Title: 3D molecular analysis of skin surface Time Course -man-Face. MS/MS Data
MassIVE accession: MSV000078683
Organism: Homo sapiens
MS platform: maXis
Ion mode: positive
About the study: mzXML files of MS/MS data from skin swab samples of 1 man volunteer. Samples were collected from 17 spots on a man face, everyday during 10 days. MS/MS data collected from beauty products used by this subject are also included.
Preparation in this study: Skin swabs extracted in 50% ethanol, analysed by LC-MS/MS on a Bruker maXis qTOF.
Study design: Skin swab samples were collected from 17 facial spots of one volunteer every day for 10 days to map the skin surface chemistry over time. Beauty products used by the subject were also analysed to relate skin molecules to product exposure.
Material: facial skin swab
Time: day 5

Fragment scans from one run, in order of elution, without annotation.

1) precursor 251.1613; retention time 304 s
MZ         int
91.063     0.223
121.096    0.217
175.146    0.204
179.138    0.210
193.119    0.280
195.091    0.236
228.024    0.261
231.045    0.229
234.154    0.325
234.202    0.248
234.833    0.274
235.169    0.248
235.230    0.191
236.186    0.350
242.086    0.242
246.260    0.325
249.142    0.204
251.161    1.000

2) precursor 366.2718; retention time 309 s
MZ         int
79.933     0.098
95.056     0.098
110.072    0.315
111.069    0.098
137.059    0.116
149.135    0.114
166.120    0.127
210.116    0.142
211.082    0.109
212.129    0.106
271.165    0.132
273.270    0.103
285.983    0.098
327.229    0.121
348.253    0.109
350.695    0.116
364.663    0.124
366.272    1.000

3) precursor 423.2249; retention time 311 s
MZ         int
143.106    0.148
161.088    0.123
171.139    0.133
197.115    0.163
219.124    0.133
240.927    0.157
265.139    0.114
307.231    0.133
311.059    0.120
316.135    0.126
319.730    0.108
390.800    0.117
406.913    0.148
421.209    0.108
421.257    0.120
421.273    0.247
421.335    0.126
423.227    1.000

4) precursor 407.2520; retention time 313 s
MZ         int
95.087     0.093
119.081    0.087
121.040    0.105
135.065    0.075
147.126    0.112
159.113    0.078
239.172    0.075
294.138    0.073
321.236    0.091
347.192    0.082
350.229    0.087
361.232    0.073
378.667    0.100
397.199    0.086
404.223    0.144
404.732    0.086
405.227    0.166
407.251    1.000

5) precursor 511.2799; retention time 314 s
MZ         int
110.947    0.159
149.025    0.159
164.131    0.125
171.141    0.181
211.082    0.137
227.168    0.125
243.060    0.187
267.067    0.131
325.172    0.131
347.170    0.134
396.256    0.153
409.204    0.128
425.217    0.131
425.250    0.146
508.608    0.215
508.923    0.137
509.299    0.302
511.274    1.000

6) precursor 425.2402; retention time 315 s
MZ         int
107.051    0.204
129.061    0.165
143.103    0.119
167.076    0.215
184.984    0.235
201.004    0.115
202.168    0.196
237.148    0.119
254.241    0.123
314.166    0.227
337.223    0.150
353.735    0.142
358.954    0.127
363.079    0.204
423.122    0.169
423.222    0.146
423.261    0.223
425.241    1.000

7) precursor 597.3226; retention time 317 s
MZ         int
97.108     0.210
227.126    0.172
233.175    0.198
234.163    0.177
270.978    0.193
277.133    0.206
284.094    0.181
308.051    0.248
320.203    0.181
328.220    0.219
427.136    0.185
495.356    0.193
547.318    0.177
556.830    0.231
562.338    0.185
583.407    0.193
595.350    0.475
597.326    1.000

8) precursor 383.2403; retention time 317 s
MZ         int
107.088    0.089
117.071    0.070
124.988    0.116
197.117    0.084
224.909    0.091
231.133    0.095
245.090    0.075
253.224    0.077
271.237    0.077
287.159    0.123
295.187    0.095
313.176    0.073
329.244    0.070
334.080    0.080
377.181    0.073
381.181    0.082
381.257    0.420
383.238    1.000

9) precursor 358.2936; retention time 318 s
MZ         int
97.065     0.169
245.071    0.156
249.148    0.169
269.205    0.169
292.168    0.185
294.281    0.189
299.221    0.198
300.224    0.148
307.158    0.144
314.149    0.185
322.250    0.144
333.309    0.144
340.325    0.169
341.200    0.156
343.251    0.144
356.270    0.173
356.319    0.165
358.297    1.000

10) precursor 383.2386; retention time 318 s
MZ         int
107.091    0.120
109.098    0.107
175.049    0.120
198.057    0.104
229.146    0.102
270.913    0.107
281.137    0.127
294.189    0.122
297.118    0.097
321.172    0.107
339.162    0.102
342.351    0.109
365.195    0.120
366.291    0.099
367.257    0.117
381.261    0.473
381.375    0.158
383.238    1.000

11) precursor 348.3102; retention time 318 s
MZ         int
133.092    0.275
135.047    0.331
163.077    0.401
180.072    0.310
185.082    0.416
203.191    0.394
284.094    0.338
291.172    0.338
310.144    0.296
312.296    0.359
313.254    0.296
313.310    0.352
330.306    0.634
331.189    0.324
332.038    0.289
346.062    0.289
346.199    0.282
348.314    1.000

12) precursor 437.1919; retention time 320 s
MZ         int
121.100    0.068
159.083    0.060
177.135    0.075
205.133    0.082
242.052    0.078
252.160    0.064
293.180    0.073
319.221    0.078
326.239    0.080
333.240    0.084
350.073    0.069
364.435    0.078
381.305    0.071
403.783    0.132
405.786    0.066
420.319    0.077
435.284    0.334
437.192    1.000

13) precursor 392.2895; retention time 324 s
MZ         int
110.072    0.442
138.053    0.242
147.832    0.206
149.027    0.291
156.080    0.297
203.137    0.242
253.152    0.230
254.247    0.285
290.249    0.291
307.105    0.236
311.175    0.260
312.127    0.249
321.193    0.200
335.302    0.200
345.215    0.206
346.280    0.218
390.276    0.218
392.293    1.000

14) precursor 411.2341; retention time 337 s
MZ         int
119.087    0.101
125.093    0.112
139.040    0.128
147.076    0.112
204.902    0.104
245.065    0.123
265.149    0.098
268.227    0.109
274.294    0.136
301.229    0.109
308.202    0.106
311.128    0.125
326.164    0.123
341.119    0.109
368.722    0.134
372.795    0.123
409.209    0.106
411.238    1.000

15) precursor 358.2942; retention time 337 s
MZ         int
95.087     0.122
104.079    0.303
122.079    0.171
144.983    0.131
168.135    0.113
173.121    0.116
225.112    0.153
232.127    0.125
237.218    0.159
297.143    0.116
299.115    0.144
304.183    0.104
340.248    0.116
340.291    0.159
341.306    0.165
355.279    0.153
356.233    0.116
358.299    1.000

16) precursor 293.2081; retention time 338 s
MZ         int
149.098    0.330
157.096    0.385
174.851    0.504
213.070    0.477
229.110    0.312
251.131    0.404
251.163    0.670
253.176    0.367
259.225    0.349
275.218    0.330
276.153    0.367
277.182    0.376
277.216    0.358
283.132    0.330
291.166    0.514
291.175    0.449
291.190    0.743
293.212    1.000

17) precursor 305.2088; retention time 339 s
MZ         int
80.075     0.113
159.121    0.178
219.175    0.310
221.099    0.169
229.152    0.268
231.221    0.207
235.138    0.141
240.118    0.253
245.081    0.221
249.186    0.141
263.165    0.253
303.145    0.225
303.195    0.225
303.693    0.122
305.209    1.000

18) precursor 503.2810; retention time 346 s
MZ         int
109.110    0.058
142.072    0.057
148.096    0.057
173.100    0.080
199.171    0.217
200.180    0.111
225.001    0.061
287.148    0.089
317.182    0.058
331.179    0.065
345.198    0.074
376.694    0.065
428.741    0.099
441.319    0.057
492.326    0.065
500.284    0.062
501.291    0.179
503.280    1.000

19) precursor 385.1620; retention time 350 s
MZ         int
144.074    0.138
189.171    0.146
209.048    0.116
223.205    0.119
267.178    0.119
297.177    0.135
306.275    0.103
315.167    0.101
316.177    0.106
321.714    0.116
322.309    0.108
323.165    0.111
325.143    0.114
363.295    0.114
365.309    0.140
369.302    0.175
382.102    0.127
385.167    1.000

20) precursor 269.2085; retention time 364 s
MZ         int
84.910     0.260
98.984     0.230
109.102    0.245
123.115    0.199
135.007    0.224
137.124    0.275
141.089    0.219
146.102    0.189
161.085    0.189
215.180    0.189
219.056    0.204
221.185    0.199
224.208    0.194
225.234    0.235
261.142    0.230
267.159    0.357
267.187    0.240
269.206    1.000

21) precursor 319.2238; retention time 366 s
MZ         int
76.941     0.066
100.029    0.095
195.987    0.119
205.167    0.144
231.990    0.109
277.189    0.097
278.244    0.090
279.154    0.122
281.083    0.139
287.162    0.088
289.145    0.083
299.221    0.073
299.321    0.083
301.215    0.355
302.231    0.119
316.963    0.080
317.213    0.253
319.223    1.000

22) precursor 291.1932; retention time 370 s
MZ         int
111.939    0.090
133.127    0.074
161.095    0.088
166.929    0.066
204.913    0.012
214.004    0.080
221.123    0.088
245.816    0.096
255.238    0.070
261.180    0.070
275.270    0.078
282.797    0.076
289.151    0.078
289.300    0.059
291.192    1.000

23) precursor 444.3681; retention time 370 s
MZ         int
180.924    0.170
245.130    0.125
263.841    0.121
275.155    0.130
278.994    0.142
305.235    0.117
336.247    0.158
350.229    0.117
367.282    0.146
383.276    0.146
385.189    0.138
395.249    0.194
401.183    0.121
413.216    0.142
419.294    0.142
424.359    0.170
440.754    0.166
444.366    1.000

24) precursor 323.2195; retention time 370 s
MZ         int
77.088     0.028
84.872     0.067
111.966    0.063
131.102    0.048
133.101    0.099
135.051    0.119
135.150    0.028
159.126    0.099
174.985    0.078
244.788    0.102
281.877    0.086
283.266    0.095
284.017    0.084
321.154    0.071
321.243    0.151
323.220    1.000

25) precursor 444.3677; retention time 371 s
MZ         int
142.956    0.144
189.132    0.115
255.967    0.101
282.118    0.099
283.162    0.101
310.329    0.155
315.031    0.085
352.018    0.135
373.175    0.101
385.279    0.090
403.251    0.090
407.137    0.110
429.264    0.082
436.764    0.099
442.163    0.099
442.281    0.110
442.352    0.124
444.365    1.000

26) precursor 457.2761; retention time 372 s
MZ         int
127.115    0.120
153.046    0.097
154.965    0.103
156.132    0.136
158.965    0.111
163.150    0.106
185.054    0.100
212.225    0.153
298.368    0.109
309.131    0.095
323.924    0.125
399.168    0.103
415.707    0.125
434.206    0.103
454.337    0.173
455.168    0.100
455.317    0.125
457.275    1.000

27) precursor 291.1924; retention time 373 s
MZ         int
93.058     0.209
109.103    0.267
137.150    0.209
141.004    0.200
179.109    0.160
217.198    0.196
220.927    0.053
233.086    0.169
240.238    0.111
255.230    0.231
271.237    0.156
289.108    0.164
289.154    0.258
289.293    0.147
289.361    0.071
291.193    1.000

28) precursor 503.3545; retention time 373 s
MZ         int
124.090    0.210
191.141    0.148
213.125    0.152
217.154    0.155
222.994    0.135
227.205    0.142
243.160    0.323
273.191    0.132
309.198    0.132
357.909    0.132
367.243    0.139
381.169    0.135
443.206    0.371
445.213    0.197
468.737    0.132
477.664    0.152
501.265    0.177
503.353    1.000

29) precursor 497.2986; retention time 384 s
MZ         int
131.084    0.062
184.238    0.039
212.092    0.044
220.871    0.041
226.955    0.040
227.744    0.046
256.250    0.044
349.298    0.047
407.298    0.051
415.371    0.043
455.313    0.040
461.317    0.055
479.014    0.047
494.665    0.071
495.284    0.279
495.360    0.047
495.787    0.287
497.301    1.000

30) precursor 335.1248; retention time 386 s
MZ         int
98.038     0.127
131.086    0.132
255.109    0.106
264.714    0.117
267.165    0.096
273.108    0.122
275.089    0.140
281.246    0.135
286.245    0.111
293.213    0.101
295.080    0.114
295.165    0.383
296.172    0.212
332.342    0.150
333.178    0.109
333.202    0.205
333.247    0.096
335.124    1.000

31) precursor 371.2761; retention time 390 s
MZ         int
87.900     0.027
130.047    0.025
145.105    0.029
148.120    0.027
149.132    0.037
173.079    0.035
176.154    0.027
178.162    0.033
187.145    0.027
225.016    0.039
243.216    0.034
246.810    0.033
324.075    0.029
337.178    0.038
338.213    0.026
356.048    0.030
369.348    0.091
371.276    1.000

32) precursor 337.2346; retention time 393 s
MZ         int
139.073    0.116
159.005    0.134
167.135    0.131
191.136    0.098
202.001    0.076
221.137    0.134
226.949    0.116
266.251    0.091
266.713    0.088
291.198    0.125
295.166    0.101
302.217    0.107
318.264    0.137
321.172    0.082
332.139    0.064
335.102    0.098
335.214    0.125
337.236    1.000

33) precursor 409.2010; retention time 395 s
MZ         int
111.031    0.125
151.046    0.116
181.090    0.100
212.989    0.105
221.140    0.105
272.192    0.118
285.165    0.098
300.248    0.100
317.027    0.123
358.229    0.310
358.267    0.139
358.741    0.203
359.734    0.100
367.194    0.114
381.309    0.107
400.263    0.125
406.182    0.102
409.201    1.000

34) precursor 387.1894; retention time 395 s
MZ         int
108.044    0.430
113.073    0.548
151.027    0.581
231.066    0.441
263.143    0.441
321.037    0.516
324.321    0.570
329.258    0.538
336.224    0.613
343.224    0.473
349.179    0.527
352.366    0.430
353.207    0.581
359.146    0.548
385.173    0.860
385.238    0.430
385.294    1.000
387.188    0.624

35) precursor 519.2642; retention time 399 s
MZ         int
105.073    0.173
255.213    0.184
315.187    0.216
343.202    0.196
369.218    0.177
401.272    0.184
419.238    0.161
443.219    0.177
463.761    0.157
468.289    0.192
488.703    0.157
490.222    0.165
507.505    0.196
516.411    0.204
516.855    0.173
517.314    0.322
517.367    1.000
519.271    0.439

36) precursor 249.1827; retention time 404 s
MZ         int
133.101    0.778
133.168    0.241
135.056    0.759
145.117    0.815
145.857    1.000
149.098    0.648
209.189    0.981
215.196    0.185
227.102    0.963
231.172    0.537
233.113    0.555
247.144    0.907

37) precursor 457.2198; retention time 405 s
MZ         int
127.940    0.204
217.080    0.196
286.272    0.187
343.224    0.204
351.660    0.191
368.958    0.227
377.262    0.231
387.153    0.200
388.156    0.182
400.733    0.227
413.277    0.204
414.282    0.342
424.273    0.182
432.247    0.182
454.270    0.222
454.306    0.196
455.312    0.324
457.224    1.000

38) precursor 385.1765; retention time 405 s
MZ         int
135.046    0.073
236.003    0.078
249.182    0.078
271.164    0.199
272.162    0.072
273.181    0.048
279.786    0.055
279.969    0.055
289.167    0.069
290.307    0.057
297.146    0.051
319.260    0.054
332.742    0.048
370.037    0.075
382.234    0.049
383.182    0.150
383.328    0.060
385.179    1.000

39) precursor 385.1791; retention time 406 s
MZ         int
76.092     0.062
142.937    0.053
167.071    0.087
228.999    0.050
255.162    0.049
257.236    0.067
261.830    0.065
271.167    0.050
271.322    0.057
272.152    0.050
283.886    0.075
324.318    0.050
343.213    0.061
362.219    0.061
369.122    0.064
383.183    1.000
383.270    0.058
385.175    0.589

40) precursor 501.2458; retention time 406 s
MZ         int
142.936    0.205
207.099    0.205
209.178    0.209
217.262    0.209
223.205    0.209
232.066    0.316
271.172    0.265
313.222    0.237
380.252    0.372
381.294    0.246
415.168    0.209
422.195    0.246
497.795    0.256
497.831    0.209
498.312    0.409
498.373    0.237
499.374    0.363
501.245    1.000

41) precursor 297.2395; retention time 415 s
MZ         int
121.100    0.142
133.097    0.145
137.099    0.181
145.096    0.142
155.141    0.145
162.881    0.161
177.835    0.155
181.128    0.161
197.178    0.152
204.765    0.139
226.946    0.152
253.239    0.242
263.236    0.152
264.238    0.174
280.234    0.184
281.252    0.152
295.234    0.174
297.239    1.000

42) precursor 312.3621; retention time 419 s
MZ         int
101.052    0.073
111.115    0.063
141.082    0.069
141.167    0.065
152.058    0.053
155.136    0.052
193.151    0.059
213.151    0.057
218.196    0.059
223.743    0.069
239.237    0.155
275.161    0.057
278.320    0.059
295.269    0.079
297.248    0.057
299.321    0.059
310.244    0.066
312.363    1.000

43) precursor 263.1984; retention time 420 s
MZ         int
145.108    0.097
182.110    0.089
223.101    0.156
224.098    0.171
259.126    0.171
261.128    0.125
263.198    1.000

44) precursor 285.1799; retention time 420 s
MZ         int
137.136    0.053
155.926    0.067
170.008    0.050
185.154    0.032
202.167    0.048
207.222    0.042
224.208    0.043
225.228    0.041
239.871    0.042
240.290    0.047
241.213    0.130
243.230    0.039
268.304    0.037
283.028    0.018
283.125    0.046
285.179    1.000

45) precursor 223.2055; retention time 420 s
MZ         int
107.084    0.110
110.100    0.049
121.074    0.043
123.114    0.129
125.039    0.138
135.116    0.160
136.054    0.206
136.117    0.120
145.170    0.083
149.132    0.132
181.085    0.132
205.201    0.080
206.194    0.107
215.275    0.055
221.066    0.089
221.158    0.101
223.209    1.000

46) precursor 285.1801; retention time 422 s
MZ         int
90.113     0.159
123.119    0.148
125.092    0.182
143.132    0.193
147.124    0.167
184.930    0.125
199.168    0.121
221.229    0.117
223.202    0.136
224.226    0.212
225.121    0.174
240.204    0.140
242.219    0.136
244.131    0.121
269.190    0.167
269.280    0.125
283.072    0.144
285.179    1.000

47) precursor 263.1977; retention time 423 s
MZ         int
200.919    0.058
219.214    0.281
223.089    0.237
225.183    0.173
241.124    0.388
247.210    0.259
258.793    0.130
261.120    0.482
263.198    1.000

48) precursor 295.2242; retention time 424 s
MZ         int
137.092    0.187
138.133    0.172
149.096    0.222
203.943    0.187
233.001    0.172
235.159    0.148
279.167    0.335
280.222    0.128
293.131    0.172
293.164    0.227
293.214    0.217
295.225    1.000

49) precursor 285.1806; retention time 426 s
MZ         int
97.969     0.161
149.129    0.312
152.051    0.216
155.139    0.161
173.126    0.201
177.153    0.236
179.180    0.151
206.194    0.166
217.189    0.156
224.118    0.186
239.202    0.186
247.163    0.146
257.836    0.302
260.740    0.266
264.734    0.226
266.180    0.126
283.185    0.156
285.181    1.000

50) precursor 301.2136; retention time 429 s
MZ         int
137.129    0.124
143.098    0.127
163.137    0.133
203.000    0.112
203.176    0.142
205.184    0.091
237.221    0.109
239.249    0.103
260.085    0.106
263.200    0.179
264.245    0.146
270.844    0.109
282.278    0.115
285.175    0.094
285.246    0.097
299.170    0.133
299.201    0.109
301.215    1.000

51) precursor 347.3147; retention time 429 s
MZ         int
125.104    0.626
142.989    0.453
151.096    1.000
167.988    0.613
204.916    0.493
225.931    0.773
257.201    0.466
267.158    0.480
275.207    0.573
277.815    0.400
279.194    0.546
285.182    0.427
302.802    0.560
304.220    0.640
309.241    0.466
329.229    0.626
341.185    0.400
345.236    0.440

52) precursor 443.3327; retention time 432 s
MZ         int
154.931    0.024
198.775    0.023
224.113    0.036
259.187    0.026
269.257    0.024
291.084    0.038
310.238    0.031
312.197    0.040
330.220    0.027
337.222    0.029
377.270    0.025
380.877    0.029
385.658    0.041
387.294    0.023
398.203    0.028
423.257    0.029
441.009    0.026
443.335    1.000

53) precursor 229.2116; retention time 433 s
MZ         int
101.062    0.922
103.071    0.942
117.091    0.726
121.100    1.000
145.120    0.353
159.131    0.745
164.927    0.726
167.147    0.804
171.103    0.961
173.147    0.765
191.177    1.000
193.150    0.824

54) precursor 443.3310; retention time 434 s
MZ         int
165.946    0.041
203.179    0.065
223.761    0.028
229.264    0.058
272.106    0.020
279.903    0.035
311.189    0.091
333.832    0.028
359.018    0.037
359.214    0.071
364.077    0.039
374.310    0.058
377.258    0.095
437.714    0.035
441.239    0.110
441.316    0.061
443.333    1.000

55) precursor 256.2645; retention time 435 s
MZ         int
102.088    0.086
117.095    0.066
129.088    0.099
139.106    0.129
192.155    0.015
200.936    0.124
202.930    0.081
219.135    0.116
234.208    0.091
237.221    0.081
254.079    0.081
256.263    1.000

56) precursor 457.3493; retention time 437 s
MZ         int
185.117    0.130
244.215    0.107
261.193    0.112
285.219    0.086
287.803    0.091
314.208    0.102
323.165    0.091
323.190    0.107
351.205    0.117
365.191    0.091
409.127    0.104
415.249    0.125
437.326    0.099
439.356    0.096
454.303    0.089
455.245    0.125
455.313    0.091
457.346    1.000

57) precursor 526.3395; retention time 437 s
MZ         int
173.084    0.194
177.111    0.236
232.120    0.190
254.139    0.179
276.163    0.167
294.148    0.171
312.246    0.152
319.194    0.163
347.222    0.167
373.210    0.167
415.257    0.186
431.279    0.175
471.313    0.160
485.105    0.163
515.351    0.209
524.342    0.316
524.799    0.152
526.337    1.000

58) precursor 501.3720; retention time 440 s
MZ         int
164.143    0.139
169.122    0.169
201.136    0.184
218.149    0.143
245.081    0.158
299.201    0.132
311.196    0.139
319.156    0.147
347.303    0.150
368.190    0.139
390.268    0.135
435.206    0.169
440.399    0.150
444.955    0.139
493.315    0.165
499.257    0.244
499.376    0.203
501.375    1.000

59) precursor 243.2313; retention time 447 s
MZ         int
76.971     0.054
101.073    0.084
103.087    0.069
115.071    0.069
117.089    0.099
125.106    0.108
129.091    0.095
131.107    0.061
139.112    0.076
187.172    0.084
197.103    0.063
205.124    0.065
205.197    0.093
205.983    0.060
219.185    0.065
222.771    0.076
223.205    0.080
243.233    1.000

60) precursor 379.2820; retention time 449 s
MZ         int
104.916    0.189
125.989    0.163
160.966    0.180
244.296    0.167
247.144    0.163
263.169    0.223
288.184    0.202
294.175    0.172
296.165    0.146
311.182    0.185
317.161    0.180
335.178    0.163
363.295    0.172
373.933    0.210
376.331    0.159
377.270    0.159
377.308    0.232
379.282    1.000

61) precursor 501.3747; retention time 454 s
MZ         int
134.176    0.010
146.919    0.008
159.173    0.007
192.796    0.008
332.053    0.007
343.147    0.008
352.008    0.008
364.860    0.009
366.725    0.008
375.390    0.008
384.244    0.007
393.187    0.007
423.085    0.008
438.806    0.007
462.113    0.008
492.821    0.008
497.924    0.007
501.377    1.000

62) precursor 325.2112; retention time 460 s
MZ         int
147.114    0.048
178.002    0.045
207.090    0.059
218.252    0.040
223.098    0.044
223.178    0.068
245.130    0.042
256.123    0.041
261.215    0.041
267.262    0.056
272.277    0.047
277.275    0.055
279.232    0.095
280.235    0.039
291.182    0.044
307.300    0.042
323.262    0.059
325.210    1.000

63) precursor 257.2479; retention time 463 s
MZ         int
95.917     0.086
101.065    0.158
107.084    0.097
117.088    0.152
129.086    0.146
131.109    0.115
135.116    0.100
167.161    0.129
187.036    0.120
187.167    0.115
191.180    0.080
196.174    0.097
215.187    0.092
217.121    0.129
219.209    0.097
222.239    0.037
223.193    0.040
257.245    1.000

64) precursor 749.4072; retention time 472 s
MZ         int
195.060    0.233
367.290    0.249
373.068    0.233
585.124    0.233
609.606    0.264
629.464    0.502
663.130    0.254
666.722    0.254
668.450    0.280
670.510    0.249
713.425    0.425
745.448    0.233
745.509    0.865
746.509    0.399
746.770    0.311
746.923    0.280
747.114    0.254
749.407    1.000

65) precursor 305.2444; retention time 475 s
MZ         int
117.071    0.215
119.084    0.227
151.149    0.105
235.129    0.180
239.089    0.209
263.127    0.233
271.240    0.372
289.250    0.308
303.205    0.203
303.319    0.099
305.242    1.000

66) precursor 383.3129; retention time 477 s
MZ         int
123.119    0.103
157.021    0.099
159.018    0.094
200.031    0.066
267.308    0.069
273.086    0.092
312.226    0.080
321.315    0.066
322.329    0.079
338.354    0.199
339.181    0.100
341.188    0.148
351.914    0.074
366.078    0.082
381.210    0.079
381.303    0.161
381.340    0.090
383.314    1.000

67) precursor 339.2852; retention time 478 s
MZ         int
137.134    0.161
181.801    0.025
226.206    0.099
259.248    0.136
274.825    0.095
276.904    0.178
280.766    0.149
299.145    0.174
300.204    0.174
301.142    0.215
301.215    0.145
321.322    0.231
336.828    0.095
337.083    0.182
337.211    0.145
337.241    0.240
339.285    1.000

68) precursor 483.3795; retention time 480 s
MZ         int
208.166    0.062
233.280    0.055
239.150    0.058
286.285    0.074
337.376    0.077
373.229    0.070
413.273    0.062
425.332    0.059
441.306    0.064
452.307    0.059
457.290    0.068
464.413    0.065
480.286    0.068
480.332    0.059
480.368    0.068
481.250    0.067
481.361    1.000
483.380    0.679

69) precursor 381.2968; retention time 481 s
MZ         int
98.931     0.040
115.052    0.065
153.961    0.065
158.968    0.051
195.069    0.064
218.058    0.039
220.185    0.039
225.139    0.104
256.229    0.058
294.227    0.040
310.996    0.059
315.228    0.278
316.238    0.118
318.137    0.086
347.274    0.059
379.213    0.044
379.272    0.045
381.298    1.000

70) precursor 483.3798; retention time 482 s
MZ         int
249.142    0.077
263.166    0.093
271.834    0.102
298.358    0.102
301.730    0.093
315.229    0.095
315.689    0.107
341.325    0.073
349.265    0.084
353.683    0.093
377.974    0.088
397.311    0.079
435.672    0.070
480.379    0.095
481.217    0.091
481.366    1.000
481.838    0.116
483.379    0.612

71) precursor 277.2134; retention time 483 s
MZ         int
119.971    0.452
136.034    0.313
182.043    0.052
225.082    0.365
247.762    0.217
254.060    0.322
254.899    0.339
277.211    1.000

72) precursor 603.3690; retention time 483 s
MZ         int
226.959    0.432
263.108    0.469
311.281    0.494
315.229    0.506
331.201    0.494
351.239    0.481
429.133    0.420
438.502    0.543
533.411    0.556
537.312    0.593
568.847    0.593
569.459    0.457
581.357    0.494
599.360    0.432
600.003    0.704
601.350    0.617
601.396    0.593
603.376    1.000

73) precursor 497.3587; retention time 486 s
MZ         int
163.109    0.129
226.953    0.443
250.255    0.148
331.226    0.140
343.228    0.168
345.244    0.129
355.264    0.210
362.928    0.171
381.278    0.723
382.288    0.216
401.331    0.137
424.297    0.129
439.317    0.146
440.312    0.204
466.316    0.493
495.339    0.233
495.497    0.132
497.357    1.000

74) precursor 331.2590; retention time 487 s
MZ         int
134.067    0.196
214.173    0.292
247.223    0.214
264.135    0.185
265.242    0.149
269.176    0.286
271.106    0.244
271.260    0.202
281.941    0.208
289.160    0.256
293.759    0.131
314.276    0.119
329.168    0.226
329.201    0.173
331.260    1.000
